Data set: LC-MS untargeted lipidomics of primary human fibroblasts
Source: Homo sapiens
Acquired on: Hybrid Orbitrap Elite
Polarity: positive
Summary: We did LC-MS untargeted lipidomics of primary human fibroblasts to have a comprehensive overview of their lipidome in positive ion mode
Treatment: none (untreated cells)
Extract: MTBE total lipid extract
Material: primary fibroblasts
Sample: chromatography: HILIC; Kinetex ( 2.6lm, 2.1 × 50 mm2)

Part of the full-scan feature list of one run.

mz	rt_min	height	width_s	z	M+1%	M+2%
529.393	7.56	4.3e3	7	-	-	-
387.330	7.58	5.4e3	11	-	-	-
530.405	7.58	5.0e3	10	-	-	-
429.340	7.59	5.9e3	22	-	-	-
484.384	7.59	5.5e3	13	-	-	-
398.327	7.59	5.2e3	7	-	-	-
301.141	7.59	5.0e3	4	-	-	-
442.400	7.60	9.6e3	7	-	-	-
441.332	7.60	8.3e3	22	-	-	-
277.144	7.60	7.5e3	6	-	-	-
511.374	7.60	5.9e3	26	-	-	-
442.316	7.60	5.9e3	17	-	-	-
572.415	7.60	5.3e3	21	-	-	-
228.269	7.62	7.5e3	30	-	-	-
848.770	7.62	6.4e3	7	-	-	-
215.080	7.62	4.7e3	9	-	-	-
324.275	7.62	4.2e3	19	-	-	-
427.305	7.62	3.7e3	6	-	-	-
279.180	7.63	8.6e3	21	-	-	-
520.436	7.63	7.6e3	35	-	-	-
473.366	7.63	4.0e3	5	-	-	-
360.274	7.63	3.5e3	4	-	-	-
332.139	7.64	7.2e3	13	-	-	-
512.431	7.64	5.9e3	4	-	-	-
430.389	7.64	5.2e3	12	-	-	-
850.786	7.64	5.0e3	6	-	-	-
485.403	7.64	4.6e3	7	-	-	-
419.277	7.64	4.0e3	7	-	-	-
409.248	7.66	7.5e3	13	-	-	-
738.550	7.66	5.7e3	12	-	-	-
540.410	7.66	5.3e3	8	-	-	-
296.243	7.66	4.8e3	5	-	-	-
611.184	7.67	6.8e3	14	-	-	-
270.208	7.67	6.5e3	12	-	-	-
327.253	7.67	6.5e3	12	-	-	-
280.264	7.67	4.8e3	8	-	-	-
314.233	7.69	7.9e3	13	-	-	-
980.277	7.69	7.0e3	8	-	-	-
339.345	7.69	5.8e3	7	-	-	-
385.295	7.69	5.7e3	8	-	-	-
236.165	7.69	5.0e3	16	-	-	-
399.274	7.69	4.9e3	7	-	-	-
360.170	7.69	4.8e3	7	-	-	-
493.408	7.69	4.7e3	5	-	-	-
371.290	7.69	4.0e3	9	-	-	-
223.154	7.70	6.1e3	9	-	-	-
445.335	7.70	4.5e3	15	-	-	-
668.646	7.70	4.0e3	7	-	-	-
399.322	7.70	4.0e3	8	-	-	-
544.384	7.71	7.7e3	11	-	-	-
585.418	7.71	5.6e3	7	-	-	-
513.397	7.73	7.0e3	6	-	-	-
413.337	7.73	4.7e3	6	-	-	-
283.175	7.73	4.4e3	21	-	-	-
286.238	7.73	4.4e3	7	-	-	-
499.382	7.73	4.2e3	6	-	-	-
363.293	7.74	9.5e3	9	-	-	-
759.221	7.74	8.6e3	26	-	-	-
242.072	7.74	7.9e3	20	-	-	-
341.269	7.74	6.8e3	9	-	-	-
397.295	7.74	6.3e3	9	-	-	-
516.353	7.74	5.7e3	24	-	-	-
586.431	7.75	7.9e3	12	-	-	-
359.204	7.75	6.0e3	16	-	-	-
266.233	7.75	5.5e3	7	-	-	-
487.382	7.75	5.4e3	4	-	-	-
228.269	7.77	7.1e3	6	-	-	-
483.379	7.77	4.6e3	17	-	-	-
555.400	7.77	3.6e3	8	-	-	-
1503.270	7.77	3.4e3	14	-	-	-
459.351	7.78	6.6e3	20	-	-	-
472.436	7.78	5.7e3	8	-	-	-
442.400	7.78	5.7e3	7	-	-	-
582.436	7.78	5.3e3	12	-	-	-
614.426	7.78	5.2e3	10	-	-	-
411.310	7.78	4.9e3	11	-	-	-
277.143	7.78	4.5e3	10	-	-	-
596.452	7.78	4.4e3	15	-	-	-
513.389	7.78	4.3e3	7	-	-	-
295.231	7.80	6.8e3	20	-	-	-
323.258	7.80	5.9e3	7	-	-	-
600.446	7.80	5.6e3	8	-	-	-
233.071	7.80	5.5e3	14	-	-	-
443.356	7.80	5.4e3	11	-	-	-
210.185	7.80	5.3e3	21	-	-	-
445.408	7.80	5.0e3	7	-	-	-
346.259	7.80	4.2e3	12	-	-	-
414.358	7.81	1.3e4	9	-	-	-
540.389	7.81	7.3e3	34	-	-	-
364.342	7.81	6.5e3	15	-	-	-
295.227	7.81	6.1e3	41	-	-	-
834.239	7.81	5.8e3	13	-	-	-
610.431	7.81	5.3e3	8	-	-	-
339.160	7.82	1.8e4	8	-	-	-
267.196	7.82	6.5e3	5	-	-	-
385.061	7.82	4.4e3	4	-	-	-
363.310	7.82	4.3e3	7	-	-	-
393.291	7.82	2.4e3	4	-	-	-
400.378	7.84	6.8e3	21	-	-	-
381.264	7.84	5.6e3	4	-	-	-
244.191	7.84	4.9e3	7	-	-	-
421.256	7.84	4.7e3	15	-	-	-
435.272	7.84	4.5e3	7	-	-	-
281.211	7.84	4.2e3	6	-	-	-
244.206	7.84	3.7e3	8	-	-	-
306.135	7.85	6.7e3	8	-	-	-
297.114	7.85	3.9e3	5	-	-	-
304.176	7.85	3.2e3	7	-	-	-
796.739	7.86	5.3e3	7	-	-	-
560.379	7.86	5.1e3	12	-	-	-
628.442	7.86	4.4e3	5	-	-	-
471.343	7.88	6.5e3	8	-	-	-
610.467	7.88	6.3e3	7	-	-	-
474.342	7.88	5.7e3	6	-	-	-
372.223	7.88	4.6e3	7	-	-	-
301.141	7.89	5.9e3	5	-	-	-
337.212	7.89	5.6e3	9	-	-	-
270.279	7.91	4.7e3	6	-	-	-
398.326	7.91	3.9e3	7	-	-	-
269.211	7.92	8.2e3	6	-	-	-
572.379	7.92	7.4e3	7	-	-	-
582.593	7.92	5.5e3	3	-	-	-
468.368	7.92	3.4e3	7	-	-	-
